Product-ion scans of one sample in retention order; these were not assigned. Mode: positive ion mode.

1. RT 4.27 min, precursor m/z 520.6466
<pre>
picco 133.087 int. 5000,
picco 165.129 int. 4255,
picco 181.048 int. 4681,
picco 192.852 int. 4894,
picco 197.079 int. 4362,
picco 199.129 int. 4894,
picco 200.116 int. 4787,
picco 219.148 int. 4787,
picco 221.136 int. 9362,
picco 223.061 int. 4255,
picco 255.047 int. 6170,
picco 265.161 int. 6279,
picco 295.115 int. 4894,
picco 309.187 int. 5745,
picco 312.097 int. 4681,
picco 328.199 int. 4574,
picco 337.104 int. 4574,
picco 343.098 int. 5641,
picco 372.234 int. 4468,
picco 385.228 int. 4468,
picco 390.670 int. 4149,
picco 401.120 int. 4149,
picco 407.182 int. 4255,
picco 423.266 int. 6067,
picco 424.123 int. 4149,
picco 427.145 int. 4787,
picco 459.242 int. 5854,
picco 461.212 int. 4468,
picco 486.311 int. 10000,
picco 488.086 int. 5319,
picco 501.299 int. 4468,
picco 502.316 int. 5319,
picco 503.316 int. 5000,
picco 509.483 int. 4255,
picco 512.714 int. 5000,
picco 518.621 int. 6170
</pre>

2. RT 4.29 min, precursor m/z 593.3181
<pre>
picco 92.863 int. 8128,
picco 109.113 int. 8910,
picco 137.021 int. 7658,
picco 137.058 int. 6410,
picco 171.118 int. 10000,
picco 181.053 int. 8128,
picco 204.063 int. 8128,
picco 208.066 int. 6564,
picco 225.933 int. 7658,
picco 245.126 int. 7192,
picco 252.125 int. 6876,
picco 271.184 int. 6722,
picco 274.241 int. 8286,
picco 298.256 int. 7970,
picco 303.115 int. 7504,
picco 323.085 int. 6252,
picco 324.252 int. 8752,
picco 325.170 int. 6876,
picco 334.165 int. 6876,
picco 337.170 int. 6722,
picco 351.196 int. 6252,
picco 351.224 int. 6410,
picco 366.214 int. 7504,
picco 371.247 int. 7816,
picco 376.199 int. 6252,
picco 393.152 int. 6564,
picco 434.208 int. 7192,
picco 459.129 int. 6722,
picco 460.243 int. 6410,
picco 481.132 int. 6252,
picco 525.018 int. 6722,
picco 532.285 int. 7192,
picco 536.514 int. 9226,
picco 570.634 int. 6722,
picco 575.331 int. 8440,
picco 578.305 int. 6722
</pre>

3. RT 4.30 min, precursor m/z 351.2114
<pre>
picco 109.061 int. 385,
picco 112.001 int. 393,
picco 121.104 int. 371,
picco 123.081 int. 378,
picco 123.855 int. 320,
picco 125.085 int. 385,
picco 129.135 int. 342,
picco 146.092 int. 291,
picco 153.093 int. 298,
picco 155.106 int. 327,
picco 165.083 int. 291,
picco 193.087 int. 385,
picco 202.154 int. 305,
picco 206.244 int. 298,
picco 210.878 int. 342,
picco 211.138 int. 669,
picco 212.044 int. 334,
picco 213.127 int. 313,
picco 218.839 int. 429,
picco 227.131 int. 349,
picco 251.096 int. 320,
picco 262.317 int. 320,
picco 276.236 int. 291,
picco 297.286 int. 291,
picco 305.139 int. 291,
picco 307.186 int. 349,
picco 308.136 int. 342,
picco 315.186 int. 400,
picco 316.203 int. 349,
picco 324.668 int. 385,
picco 329.323 int. 371,
picco 331.206 int. 320,
picco 335.166 int. 327,
picco 349.198 int. 1869,
picco 349.227 int. 313,
picco 351.214 int. 10000
</pre>

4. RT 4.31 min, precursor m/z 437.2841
<pre>
picco 132.092 int. 2335,
picco 142.996 int. 2275,
picco 181.080 int. 2156,
picco 193.084 int. 2156,
picco 193.123 int. 2275,
picco 225.060 int. 2156,
picco 225.170 int. 2455,
picco 238.058 int. 2216,
picco 284.078 int. 2216,
picco 297.160 int. 2096,
picco 304.083 int. 2096,
picco 309.108 int. 3174,
picco 317.127 int. 2096,
picco 331.108 int. 2335,
picco 353.251 int. 2335,
picco 362.195 int. 2935,
picco 365.182 int. 2754,
picco 365.243 int. 2096,
picco 367.186 int. 2395,
picco 376.022 int. 2455,
picco 382.257 int. 1917,
picco 385.193 int. 2096,
picco 392.134 int. 2036,
picco 392.935 int. 2874,
picco 405.666 int. 2335,
picco 417.086 int. 1917,
picco 417.175 int. 1917,
picco 417.228 int. 4011,
picco 417.281 int. 2935,
picco 419.275 int. 2216,
picco 433.259 int. 2096,
picco 434.756 int. 3054,
picco 435.227 int. 7363,
picco 435.257 int. 3594,
picco 435.279 int. 3652,
picco 437.290 int. 10000
</pre>

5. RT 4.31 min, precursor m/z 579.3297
<pre>
picco 141.020 int. 5050,
picco 207.917 int. 4756,
picco 222.170 int. 5147,
picco 241.043 int. 4174,
picco 241.083 int. 4368,
picco 243.142 int. 5729,
picco 250.122 int. 5438,
picco 265.142 int. 6408,
picco 279.121 int. 4077,
picco 279.161 int. 5050,
picco 307.211 int. 4562,
picco 309.154 int. 4174,
picco 319.201 int. 4174,
picco 323.139 int. 5341,
picco 337.086 int. 4756,
picco 344.186 int. 4077,
picco 373.717 int. 4368,
picco 375.732 int. 5147,
picco 421.275 int. 5632,
picco 441.258 int. 4856,
picco 518.345 int. 3980,
picco 543.261 int. 5244,
picco 560.599 int. 6020,
picco 572.004 int. 4659,
picco 576.975 int. 4368,
picco 577.152 int. 4465,
picco 577.337 int. 4271,
picco 579.322 int. 10000
</pre>

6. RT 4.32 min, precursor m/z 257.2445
<pre>
picco 100.949 int. 2350,
picco 105.033 int. 2458,
picco 112.993 int. 2405,
picco 121.966 int. 437,
picco 125.096 int. 2405,
picco 145.103 int. 1748,
picco 187.991 int. 2131,
picco 198.075 int. 1530,
picco 224.207 int. 2568,
picco 227.110 int. 1639,
picco 233.030 int. 1639,
picco 253.042 int. 2458,
picco 255.152 int. 1968,
picco 255.276 int. 1913,
picco 255.737 int. 1038,
picco 257.245 int. 10000
</pre>

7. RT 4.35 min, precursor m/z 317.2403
<pre>
picco 119.084 int. 1002,
picco 121.011 int. 939,
picco 125.096 int. 751,
picco 128.137 int. 1169,
picco 133.103 int. 1252,
picco 134.080 int. 773,
picco 143.075 int. 1002,
picco 145.102 int. 939,
picco 146.085 int. 856,
picco 147.980 int. 919,
picco 149.062 int. 877,
picco 150.061 int. 960,
picco 159.140 int. 877,
picco 161.069 int. 898,
picco 163.114 int. 919,
picco 167.052 int. 1127,
picco 198.147 int. 710,
picco 198.183 int. 10000,
picco 199.187 int. 2275,
picco 200.060 int. 814,
picco 200.189 int. 877,
picco 205.132 int. 773,
picco 209.078 int. 877,
picco 230.983 int. 773,
picco 239.097 int. 877,
picco 241.089 int. 919,
picco 250.065 int. 731,
picco 259.128 int. 731,
picco 263.168 int. 960,
picco 269.156 int. 898,
picco 271.237 int. 1461,
picco 274.109 int. 751,
picco 275.048 int. 1064,
picco 277.149 int. 1127,
picco 301.146 int. 835,
picco 315.227 int. 856
</pre>

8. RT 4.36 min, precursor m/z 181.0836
<pre>
picco 105.033 int. 5732,
picco 121.038 int. 5508,
picco 130.075 int. 3821,
picco 135.115 int. 2360,
picco 148.011 int. 4270,
picco 156.139 int. 10000,
picco 157.145 int. 5508,
picco 159.988 int. 1461,
picco 164.074 int. 3596,
picco 165.113 int. 5845,
picco 179.101 int. 5171,
picco 179.127 int. 6294,
picco 181.084 int. 6631
</pre>

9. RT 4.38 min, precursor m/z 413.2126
<pre>
picco 123.041 int. 2343,
picco 147.121 int. 2515,
picco 151.046 int. 2114,
picco 158.924 int. 2057,
picco 163.112 int. 2057,
picco 167.106 int. 2343,
picco 185.900 int. 2400,
picco 195.139 int. 3428,
picco 196.981 int. 2457,
picco 205.119 int. 2114,
picco 208.141 int. 2971,
picco 223.236 int. 2686,
picco 228.055 int. 2742,
picco 233.060 int. 2800,
picco 237.076 int. 2856,
picco 239.054 int. 2000,
picco 241.107 int. 3030,
picco 241.163 int. 2686,
picco 261.148 int. 2343,
picco 263.895 int. 2800,
picco 272.083 int. 2343,
picco 277.079 int. 2686,
picco 303.167 int. 2229,
picco 339.234 int. 2000,
picco 351.152 int. 3142,
picco 356.130 int. 1943,
picco 367.189 int. 3887,
picco 368.113 int. 2457,
picco 375.215 int. 2000,
picco 391.137 int. 3142,
picco 393.227 int. 2343,
picco 396.168 int. 3142,
picco 411.159 int. 4229,
picco 411.244 int. 2000,
picco 411.365 int. 3486,
picco 413.214 int. 10000
</pre>

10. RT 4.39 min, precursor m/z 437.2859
<pre>
picco 107.981 int. 2181,
picco 119.027 int. 2128,
picco 133.096 int. 2607,
picco 184.114 int. 2925,
picco 197.979 int. 2234,
picco 201.106 int. 2288,
picco 225.164 int. 2979,
picco 235.131 int. 2288,
picco 249.153 int. 2446,
picco 251.161 int. 8193,
picco 253.172 int. 2128,
picco 267.106 int. 2554,
picco 279.127 int. 2500,
picco 292.090 int. 2394,
picco 303.073 int. 2128,
picco 309.160 int. 2820,
picco 315.131 int. 2874,
picco 325.181 int. 2128,
picco 326.154 int. 2554,
picco 330.221 int. 2181,
picco 335.188 int. 2181,
picco 340.081 int. 3511,
picco 358.146 int. 2820,
picco 377.234 int. 2181,
picco 390.193 int. 2712,
picco 391.244 int. 2128,
picco 399.185 int. 2128,
picco 417.239 int. 2607,
picco 421.215 int. 2234,
picco 421.699 int. 2288,
picco 431.888 int. 2234,
picco 434.197 int. 2766,
picco 435.183 int. 3511,
picco 435.234 int. 6860,
picco 435.267 int. 7393,
picco 437.290 int. 10000
</pre>

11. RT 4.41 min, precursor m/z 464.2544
<pre>
picco 111.078 int. 4749,
picco 117.096 int. 4648,
picco 123.048 int. 5052,
picco 167.073 int. 4953,
picco 167.104 int. 5357,
picco 171.178 int. 4041,
picco 199.101 int. 4243,
picco 213.115 int. 4547,
picco 218.245 int. 4445,
picco 231.120 int. 5761,
picco 236.167 int. 4953,
picco 237.141 int. 4344,
picco 238.291 int. 4547,
picco 242.154 int. 5052,
picco 243.164 int. 4648,
picco 245.071 int. 4142,
picco 251.161 int. 4648,
picco 305.149 int. 4142,
picco 330.681 int. 4547,
picco 345.155 int. 4445,
picco 365.196 int. 5052,
picco 369.222 int. 4648,
picco 397.434 int. 4547,
picco 419.418 int. 4547,
picco 427.238 int. 6668,
picco 427.692 int. 4953,
picco 428.262 int. 4041,
picco 431.169 int. 4547,
picco 431.496 int. 4142,
picco 435.237 int. 4041,
picco 439.124 int. 4243,
picco 445.265 int. 4749,
picco 449.261 int. 4243,
picco 461.247 int. 7274,
picco 462.170 int. 4445,
picco 462.249 int. 10000
</pre>

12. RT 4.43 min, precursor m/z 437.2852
<pre>
picco 141.070 int. 1631,
picco 155.104 int. 1503,
picco 170.071 int. 1760,
picco 185.136 int. 2231,
picco 196.099 int. 2103,
picco 204.112 int. 1974,
picco 210.069 int. 1503,
picco 217.097 int. 2103,
picco 221.074 int. 2489,
picco 235.095 int. 2361,
picco 241.943 int. 1373,
picco 250.144 int. 1588,
picco 251.118 int. 1931,
picco 252.166 int. 1331,
picco 269.163 int. 1588,
picco 286.737 int. 1373,
picco 297.229 int. 2017,
picco 301.786 int. 1631,
picco 303.088 int. 1631,
picco 305.139 int. 1631,
picco 319.137 int. 1331,
picco 341.154 int. 1416,
picco 355.248 int. 1674,
picco 358.355 int. 2103,
picco 363.219 int. 1716,
picco 373.210 int. 1931,
picco 391.843 int. 1803,
picco 417.228 int. 1503,
picco 418.151 int. 1674,
picco 422.264 int. 1588,
picco 431.116 int. 1459,
picco 431.186 int. 1503,
picco 434.225 int. 2146,
picco 434.266 int. 2061,
picco 435.240 int. 3992,
picco 437.287 int. 10000
</pre>

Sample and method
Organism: Homo sapiens
Instrument: maXis
Preparation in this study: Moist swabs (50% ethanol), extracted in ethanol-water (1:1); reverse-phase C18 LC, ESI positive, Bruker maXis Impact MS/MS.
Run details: extract: ethanol-water (1:1); clinical group: healthy; method: electrospray ionization (positive), C18 reverse phase, maXis Impact; material: skin swab
Study: 3D molecular analysis of skin surface -man -Woman. MS/MS Data
MassIVE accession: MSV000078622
